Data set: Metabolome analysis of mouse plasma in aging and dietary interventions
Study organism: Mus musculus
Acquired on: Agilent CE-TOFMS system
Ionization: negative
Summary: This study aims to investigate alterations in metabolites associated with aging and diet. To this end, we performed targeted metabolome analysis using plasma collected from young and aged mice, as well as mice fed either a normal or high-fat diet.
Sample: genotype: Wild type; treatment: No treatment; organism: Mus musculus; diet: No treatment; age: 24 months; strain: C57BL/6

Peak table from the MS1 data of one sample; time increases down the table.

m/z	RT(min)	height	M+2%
120.332	2.11	4.8e3	-
61.884	2.11	1.3e3	-
119.949	2.12	6.8e3	-
92.341	2.12	3.0e3	-
120.971	2.13	2.3e3	-
61.472	2.13	1.8e3	-
61.509	2.13	1.7e3	-
61.614	2.13	1.5e3	-
92.660	2.13	1.4e3	-
92.162	2.14	9.2e3	-
60.202	2.14	6.2e3	-
60.459	2.14	4.1e3	-
121.419	2.14	1.9e3	-
72.992	2.14	1.7e3	-
120.172	2.15	7.2e3	-
119.988	2.15	6.2e3	-
60.568	2.15	3.6e3	-
121.701	2.15	1.4e3	-
94.015	2.17	4.6e3	-
123.993	2.17	2.1e3	-
118.768	2.17	1.6e3	-
118.895	2.17	1.5e3	-
60.292	2.18	5.6e3	-
58.758	2.18	4.4e3	-
118.527	2.18	1.8e3	-
60.274	2.19	5.5e3	-
59.842	2.20	8.8e3	-
60.166	2.20	6.9e3	-
92.291	2.20	3.6e3	-
194.984	2.20	2.6e3	-
61.819	2.20	1.3e3	-
58.673	2.21	3.9e3	-
91.035	2.21	2.6e3	-
60.659	2.22	3.3e3	-
60.310	2.23	5.0e3	-
92.224	2.24	4.7e3	-
58.776	2.24	4.1e3	-
62.024	2.24	2.5e3	-
118.426	2.24	1.9e3	-
92.526	2.24	1.8e3	-
